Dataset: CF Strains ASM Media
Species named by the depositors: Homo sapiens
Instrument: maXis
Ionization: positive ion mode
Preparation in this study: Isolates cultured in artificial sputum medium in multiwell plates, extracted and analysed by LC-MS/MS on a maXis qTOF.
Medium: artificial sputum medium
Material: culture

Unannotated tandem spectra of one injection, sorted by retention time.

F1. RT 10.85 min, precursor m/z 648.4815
	177.0864/0.342
	188.1065/0.249
	259.1558/0.262
	265.2715/0.234
	286.1453/0.788
	287.1466/0.435
	304.1547/0.310
	378.2309/1.000
	379.2231/0.294
	406.2221/0.624
	407.2282/0.221
	537.3524/0.249
	587.5435/0.411
	648.4738/0.749

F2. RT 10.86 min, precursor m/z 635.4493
	219.2100/0.017
	264.2640/0.021
	409.1889/0.043
	411.2028/0.022
	449.2671/0.021
	521.3063/0.109
	522.3148/0.034
	523.3228/0.118
	524.3271/0.073
	577.3730/0.018
	632.6138/0.017
	633.3749/0.024
	633.4310/0.506
	635.4483/1.000

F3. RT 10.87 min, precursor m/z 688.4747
	101.0877/0.120
	119.0888/0.111
	185.1175/0.111
	239.2402/0.122
	298.1071/0.117
	299.1307/0.133
	314.1899/0.133
	335.2264/0.131
	460.3907/0.109
	576.3483/0.307
	577.3585/0.183
	685.4417/0.152
	686.4324/0.120
	688.4713/1.000

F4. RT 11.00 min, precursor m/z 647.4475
	190.1244/0.162
	193.0485/0.187
	211.0608/0.259
	229.0706/0.220
	245.1151/0.178
	264.2698/0.274
	282.2789/0.123
	286.1431/0.246
	304.1542/0.217
	322.1685/0.141
	350.1561/0.202
	490.3512/0.098
	587.4318/0.130
	647.4464/1.000

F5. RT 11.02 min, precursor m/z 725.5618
	85.0276/0.269
	182.0866/0.376
	246.1503/0.314
	276.1255/0.338
	290.1357/0.297
	294.1335/1.000
	295.1375/0.383
	308.1469/0.376
	336.1447/0.521
	542.4830/0.348
	666.4825/0.283
	685.4377/0.414
	722.5520/0.276
	725.5547/0.559

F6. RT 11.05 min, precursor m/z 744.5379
	184.0698/0.089
	205.0862/0.079
	223.0962/0.104
	313.0970/0.090
	323.2357/0.081
	342.3021/0.082
	463.2227/0.070
	603.5377/0.084
	604.5306/0.147
	605.5439/0.114
	684.5336/0.075
	688.5096/0.132
	742.5204/0.166
	744.5357/1.000

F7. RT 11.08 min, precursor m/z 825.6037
	260.1558/0.154
	295.1135/0.205
	306.1660/0.219
	328.0696/0.154
	334.1676/1.000
	335.1713/0.158
	350.1546/0.176
	351.1572/0.156
	352.1731/0.799
	768.5405/0.339
	770.5557/0.352
	822.5431/0.172
	823.5818/0.167
	825.5959/0.704

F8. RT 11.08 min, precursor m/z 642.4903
	110.0707/0.095
	173.0684/0.096
	181.0516/0.158
	193.0449/0.182
	211.0595/0.167
	213.0766/1.000
	214.0774/0.195
	229.0715/0.134
	265.2686/0.134
	295.1252/0.102
	296.1848/0.139
	325.1905/0.099
	428.3275/0.089
	640.5442/0.127

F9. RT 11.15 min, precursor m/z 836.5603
	227.0965/0.159
	426.2461/0.188
	539.3677/0.221
	649.4643/0.174
	668.5419/0.167
	752.5579/0.155
	753.5593/0.174
	774.5348/0.255
	775.5458/0.526
	832.5837/0.255
	833.5699/0.533
	834.5677/1.000
	834.6901/0.162
	836.5666/0.376

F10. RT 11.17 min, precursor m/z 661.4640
	135.1179/0.129
	177.1084/0.128
	295.1888/0.179
	440.1909/0.129
	472.3501/0.122
	477.3193/0.255
	478.3174/0.203
	507.3266/0.121
	549.3357/0.288
	594.5256/0.131
	601.4476/0.262
	658.6205/0.126
	659.5145/0.293
	661.4673/1.000

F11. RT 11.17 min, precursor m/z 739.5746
	120.9660/0.274
	251.0874/0.161
	269.0993/0.137
	279.1389/0.163
	288.1204/0.270
	290.1414/0.233
	306.1340/0.701
	308.1484/1.000
	309.1508/0.208
	324.1431/0.123
	381.2256/0.185
	570.3804/0.123
	597.4803/0.179
	736.4456/0.127

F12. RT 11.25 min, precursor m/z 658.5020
	197.0801/0.332
	208.1348/0.195
	209.1315/0.189
	225.0757/0.384
	293.1715/0.216
	432.2458/0.348
	478.3199/0.192
	544.3635/0.238
	545.3640/0.249
	546.3715/0.247
	549.3283/0.192
	588.5263/0.233
	656.4900/1.000
	658.4971/0.583

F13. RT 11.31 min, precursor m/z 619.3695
	211.2025/0.145
	262.2518/0.519
	264.2656/0.243
	282.2795/0.138
	337.1642/0.165
	477.9942/0.314
	523.5533/0.140
	549.3528/0.133
	557.5178/0.142
	558.4146/0.147
	577.9451/0.147
	616.5665/0.192
	617.4916/0.233
	619.3683/1.000

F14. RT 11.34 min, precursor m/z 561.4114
	90.9734/0.141
	125.1290/0.149
	233.0364/0.151
	282.2736/0.156
	310.3111/0.292
	327.3336/0.158
	441.3806/0.188
	449.2881/0.366
	449.3470/0.168
	451.3055/0.196
	473.2798/0.149
	559.3725/0.631
	559.5109/1.000
	561.4186/0.453

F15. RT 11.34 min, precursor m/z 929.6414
	87.0429/0.177
	118.0866/0.149
	216.9175/0.171
	367.1811/0.155
	431.0183/0.144
	658.4910/0.136
	769.4829/0.130
	869.6144/0.220
	871.6291/0.242
	882.5892/0.155
	907.4349/0.133
	927.0974/0.147
	927.6785/0.160
	929.6420/1.000

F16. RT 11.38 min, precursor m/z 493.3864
	105.9985/0.035
	178.1204/0.034
	185.9975/0.032
	213.2412/0.033
	219.1304/0.041
	223.1305/0.064
	242.9532/0.035
	265.2718/0.033
	269.1351/0.227
	292.8925/0.036
	381.2604/1.000
	382.2652/0.153
	383.2641/0.060
	493.3849/0.769

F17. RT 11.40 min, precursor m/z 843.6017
	87.0632/0.131
	90.9772/0.092
	299.1409/0.091
	316.2071/0.091
	337.0850/0.109
	346.1693/0.159
	364.1718/0.107
	395.1656/0.121
	761.5943/0.165
	761.6246/0.099
	783.5866/0.229
	784.5800/0.249
	823.5255/0.101
	843.5988/1.000

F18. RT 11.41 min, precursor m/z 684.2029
	147.0748/0.162
	221.0810/0.217
	225.0432/0.184
	239.0965/0.322
	295.0989/0.264
	299.0581/0.195
	313.1093/0.233
	355.0734/0.408
	429.0905/1.000
	430.0879/0.370
	431.0839/0.262
	681.5852/0.162
	682.5862/0.233
	684.2026/0.304

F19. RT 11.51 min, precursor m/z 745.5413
	207.1373/0.373
	251.0918/0.329
	264.1588/0.332
	312.1475/0.289
	576.3736/0.341
	666.5284/0.434
	683.5048/0.478
	688.5069/1.000
	689.5126/0.414
	702.3977/0.481
	703.4070/0.560
	742.5244/0.411
	743.5234/0.478
	745.5365/0.548

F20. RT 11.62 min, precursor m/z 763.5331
	184.0750/0.406
	208.1343/0.129
	260.1266/0.118
	312.1447/0.148
	313.0901/0.127
	319.2438/0.146
	341.1888/0.120
	385.3526/0.118
	610.4809/0.118
	649.3714/0.129
	650.4543/0.173
	761.4985/0.270
	761.7109/0.120
	763.5346/1.000

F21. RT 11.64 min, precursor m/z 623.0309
	247.9390/0.204
	249.0106/0.267
	262.2629/0.237
	289.9402/0.278
	351.9598/0.556
	413.9868/0.337
	435.1920/0.211
	456.0459/0.230
	475.9963/0.259
	495.2639/0.241
	511.2618/0.259
	540.0046/0.596
	558.0208/0.404
	623.0305/1.000

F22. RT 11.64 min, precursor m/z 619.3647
	149.0606/0.464
	163.1288/0.420
	177.1216/0.391
	264.2660/0.790
	289.8251/0.413
	289.9436/0.427
	331.9466/0.594
	353.8728/0.362
	376.4489/0.515
	415.9809/0.413
	416.9422/0.406
	478.0178/0.486
	540.0046/1.000
	602.0034/0.355

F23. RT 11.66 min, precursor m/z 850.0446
	447.3598/0.083
	483.8243/0.110
	631.6277/0.122
	666.6104/0.101
	675.9582/0.110
	794.3389/0.083
	808.0013/1.000
	808.1526/0.092
	809.0042/0.284
	809.8941/0.085
	845.6252/0.115
	846.6429/0.170
	847.5455/0.103
	850.0461/0.183

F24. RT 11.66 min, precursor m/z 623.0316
	137.1302/0.338
	186.1248/0.424
	211.0869/0.303
	245.2295/0.313
	250.9246/0.303
	318.3846/0.318
	415.9807/0.354
	455.9836/0.359
	476.0036/0.687
	539.8431/0.308
	540.0093/1.000
	619.3600/0.338
	621.2840/0.323
	623.0235/0.980

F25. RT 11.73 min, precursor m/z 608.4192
	111.1222/0.074
	135.1109/0.071
	217.1047/0.074
	237.2395/0.090
	250.2606/0.078
	264.2690/0.071
	265.2750/0.073
	280.2673/0.073
	285.0094/0.074
	485.4348/0.076
	507.7280/0.078
	587.4219/0.073
	600.0930/0.071
	608.4194/1.000

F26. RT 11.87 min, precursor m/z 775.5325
	87.0446/0.154
	219.0625/0.175
	224.1048/0.197
	247.1196/0.152
	265.0728/0.159
	285.0956/0.202
	285.1202/0.156
	293.1341/0.147
	337.1960/0.159
	341.1553/0.200
	365.2141/0.175
	632.4074/0.177
	721.4771/0.181
	775.5303/1.000

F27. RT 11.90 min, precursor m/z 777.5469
	215.1411/0.101
	267.0893/0.139
	369.1874/0.103
	391.2614/0.095
	391.2989/0.122
	595.4812/0.097
	619.3983/0.117
	665.2517/0.098
	690.9409/0.101
	773.0159/0.100
	774.6204/0.095
	775.5341/0.586
	775.6121/0.101
	777.5477/1.000

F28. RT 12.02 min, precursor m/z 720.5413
	197.0780/0.049
	278.0980/0.082
	327.1956/0.056
	437.2852/0.070
	496.2897/0.106
	497.2913/0.067
	548.3895/0.078
	566.4025/0.049
	577.5218/0.053
	578.5223/0.080
	608.4152/0.159
	609.4222/0.208
	610.4211/0.100
	720.5414/1.000

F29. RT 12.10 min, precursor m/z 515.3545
	231.9388/0.132
	256.2609/0.226
	257.2585/0.146
	259.1110/0.156
	260.1680/0.146
	283.2668/0.123
	283.2903/0.111
	353.8053/0.132
	415.7941/0.118
	471.3394/0.104
	472.4059/0.146
	498.5161/0.127
	513.5198/0.236
	515.3527/1.000

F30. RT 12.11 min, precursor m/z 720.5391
	234.1466/0.057
	260.1278/0.068
	278.1430/0.073
	324.1415/0.121
	439.3570/0.047
	452.2940/0.055
	496.2815/0.152
	548.3955/0.074
	549.3879/0.058
	605.5564/0.044
	608.4129/0.424
	609.4191/0.214
	717.5366/0.053
	720.5392/1.000

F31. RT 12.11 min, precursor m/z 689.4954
	133.0830/0.084
	155.0139/0.074
	165.0564/0.074
	279.2798/0.075
	465.2425/0.129
	466.2542/0.081
	498.2855/0.091
	551.9977/0.081
	568.4743/0.090
	577.3711/0.297
	579.3829/0.077
	670.5374/0.081
	686.5216/0.074
	689.4951/1.000

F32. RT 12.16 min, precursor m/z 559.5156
	117.0906/0.266
	121.1037/0.278
	193.1267/0.346
	202.9957/0.303
	255.2285/0.364
	255.9404/0.352
	299.1409/0.599
	426.1989/0.401
	461.3250/0.266
	508.7274/0.303
	515.3077/0.506
	540.5685/0.278
	557.2222/0.266
	559.5221/1.000

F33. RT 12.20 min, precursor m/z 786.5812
	87.0484/0.169
	146.9782/0.172
	164.0140/0.192
	184.0731/0.234
	237.0740/0.169
	251.0220/0.180
	262.1757/0.234
	367.1842/0.175
	445.3184/0.172
	583.4532/0.194
	669.5488/0.169
	678.4613/0.287
	784.5696/0.744
	786.5792/1.000

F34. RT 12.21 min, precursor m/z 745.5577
	81.0695/0.109
	184.8901/0.124
	200.1085/0.122
	216.1390/0.125
	239.0584/0.120
	319.2148/0.120
	573.3707/0.174
	605.5374/0.122
	633.4482/0.197
	635.4447/0.116
	689.4912/0.124
	742.5381/0.120
	743.5497/0.236
	745.5546/1.000

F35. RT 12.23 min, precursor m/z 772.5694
	89.0627/0.165
	127.0461/0.165
	241.0726/0.170
	265.0720/0.149
	313.0825/0.160
	337.2049/0.251
	391.2811/0.592
	392.2872/0.289
	435.2121/0.152
	475.2960/0.157
	499.3192/0.167
	519.3508/0.147
	703.6051/0.162
	772.5635/1.000

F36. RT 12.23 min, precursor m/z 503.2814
	125.0198/0.141
	177.0870/0.122
	332.1899/0.124
	365.1452/0.139
	397.2978/0.119
	399.2376/0.213
	446.4347/0.117
	457.2735/0.216
	500.3236/0.161
	501.2978/0.149
	501.3379/0.141
	501.3712/0.201
	501.5649/0.127
	503.2826/1.000

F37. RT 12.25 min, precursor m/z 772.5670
	87.0446/0.115
	96.0164/0.113
	166.0972/0.116
	267.0826/0.191
	300.1904/0.125
	335.2144/0.317
	354.1970/0.120
	391.2839/0.292
	392.2877/0.204
	519.3726/0.166
	519.6172/0.120
	520.3626/0.158
	660.4391/0.226
	772.5692/1.000

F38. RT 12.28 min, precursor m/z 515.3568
	86.0350/0.113
	123.0454/0.210
	184.8850/0.141
	230.0901/0.143
	231.1285/0.117
	251.1422/0.117
	256.2650/0.262
	257.2757/0.145
	258.0278/0.143
	280.8769/0.124
	283.2639/0.115
	471.3875/0.117
	471.7871/0.115
	515.3533/1.000

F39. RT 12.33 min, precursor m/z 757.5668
	97.0791/0.177
	109.0783/0.142
	184.0733/0.296
	195.0017/0.214
	239.0928/0.268
	281.0528/0.290
	299.0621/0.354
	355.0685/0.342
	359.0278/0.224
	429.0872/0.216
	503.1093/0.212
	504.1172/0.228
	691.5069/0.146
	757.5693/1.000

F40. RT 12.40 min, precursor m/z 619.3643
	98.0609/0.164
	107.9642/0.146
	244.2938/0.162
	248.9200/0.175
	248.9858/0.215
	282.2746/0.146
	350.9774/0.156
	412.3526/0.212
	540.0043/0.207
	559.5386/0.199
	574.3613/0.210
	615.5673/0.178
	617.4651/0.313
	619.3683/1.000

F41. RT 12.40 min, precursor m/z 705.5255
	137.1265/0.172
	153.0897/0.152
	173.0581/0.157
	184.0723/1.000
	200.1314/0.162
	225.2194/0.152
	264.2758/0.206
	323.1914/0.164
	343.2078/0.162
	555.3990/0.154
	606.5511/0.152
	703.4541/0.162
	703.5092/0.333
	705.5228/0.346

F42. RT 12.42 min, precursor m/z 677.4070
	133.9743/0.197
	164.9289/0.241
	175.1458/0.234
	203.8321/0.210
	252.2585/0.193
	264.2685/0.272
	278.2743/0.200
	294.1289/0.307
	333.2712/0.197
	619.3882/0.217
	623.0298/0.200
	674.5485/0.379
	675.4368/0.262
	677.4083/1.000

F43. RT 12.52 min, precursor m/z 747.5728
	87.0448/0.109
	95.0878/0.093
	107.0841/0.108
	184.0967/0.090
	436.7491/0.106
	521.3090/0.087
	561.5077/0.104
	633.4330/0.111
	635.4465/0.093
	636.4521/0.111
	637.4874/0.087
	744.5605/0.087
	745.5573/0.585
	747.5762/1.000

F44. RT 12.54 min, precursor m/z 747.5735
	157.1251/0.070
	184.0725/0.076
	241.0765/0.100
	314.3123/0.061
	339.2826/0.080
	560.4954/0.092
	577.3922/0.079
	606.5638/0.076
	619.5204/0.064
	633.4310/0.131
	635.4457/0.079
	639.0546/0.074
	745.5597/0.435
	747.5725/1.000

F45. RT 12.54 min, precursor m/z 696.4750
	156.9831/0.193
	200.1147/0.184
	203.1434/0.167
	205.1514/0.162
	261.1636/0.177
	325.1944/0.184
	453.3425/0.179
	560.4990/1.000
	561.5091/0.446
	597.0303/0.157
	692.5419/0.184
	693.3840/0.196
	693.5227/0.279
	694.6190/0.241

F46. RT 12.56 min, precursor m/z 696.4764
	157.1275/0.090
	161.0210/0.088
	190.1303/0.103
	249.1866/0.091
	264.2758/0.117
	356.9575/0.095
	384.1870/0.109
	417.2540/0.109
	524.4914/0.110
	560.5020/1.000
	561.5098/0.401
	562.5059/0.115
	693.4728/0.098
	694.6320/0.120

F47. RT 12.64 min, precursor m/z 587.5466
	199.0612/0.116
	261.1759/0.127
	269.1352/0.113
	302.2259/0.272
	306.2722/0.173
	327.2274/0.110
	385.1729/0.130
	392.3886/0.119
	459.3375/0.142
	473.2577/0.119
	545.0052/0.136
	553.8254/0.204
	585.4484/0.187
	587.5421/1.000

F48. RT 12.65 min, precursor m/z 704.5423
	184.0714/1.000
	245.1147/0.151
	286.1414/0.237
	298.2103/0.167
	304.1581/0.227
	322.1624/0.392
	325.2057/0.282
	350.1606/0.468
	434.2932/0.462
	551.3168/0.151
	560.4984/0.155
	592.3984/0.163
	605.5455/0.165
	645.3676/0.227

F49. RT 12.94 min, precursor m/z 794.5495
	130.0970/0.243
	130.1606/1.000
	132.1028/0.393
	133.0832/0.139
	133.1039/0.139
	135.0653/0.135
	135.0973/0.141
	341.0901/0.163
	551.3315/0.320
	552.3283/0.157
	607.3854/0.400
	608.3935/0.234
	663.4576/0.530
	664.4583/0.320

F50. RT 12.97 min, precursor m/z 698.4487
	87.0448/0.612
	185.1177/0.612
	229.1475/0.718
	239.1390/0.541
	247.1732/0.929
	408.3301/0.588
	444.2422/0.600
	482.3849/1.000
	562.5168/0.670
	599.6024/0.729
	607.3867/0.706
	665.4627/0.553
	694.5830/0.612
	695.6155/0.659

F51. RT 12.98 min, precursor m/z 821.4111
	131.0682/0.142
	156.1385/0.237
	158.1195/0.139
	158.1935/0.130
	184.0742/0.242
	229.1443/0.167
	475.8304/0.146
	653.2222/0.132
	685.4374/1.000
	685.5462/0.153
	686.4521/0.420
	687.4426/0.183
	818.5898/0.196
	818.6616/0.162

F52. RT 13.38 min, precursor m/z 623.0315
	206.9727/0.110
	207.9793/0.110
	264.2696/0.142
	269.9338/0.140
	330.9307/0.111
	351.9546/0.147
	360.9263/0.111
	393.9653/0.149
	455.9883/0.197
	477.9902/0.142
	482.3649/0.111
	540.0083/0.713
	558.0215/0.194
	623.0341/1.000

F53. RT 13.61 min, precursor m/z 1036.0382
	115.0337/0.285
	118.0864/0.150
	130.9998/0.137
	244.0946/0.115
	521.8217/0.117
	587.2339/0.157
	611.7581/0.126
	698.8422/0.153
	760.1146/0.124
	772.7223/0.119
	787.7026/0.128
	808.4917/0.128
	943.9938/1.000
	944.9891/0.363

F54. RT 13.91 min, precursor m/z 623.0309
	274.9381/0.182
	287.9439/0.128
	288.9343/0.124
	331.9563/0.163
	393.9686/0.125
	413.9787/0.131
	455.9855/0.167
	475.9958/0.147
	477.9916/0.287
	540.0085/0.758
	541.0038/0.154
	558.0154/0.245
	559.0109/0.127
	623.0305/1.000
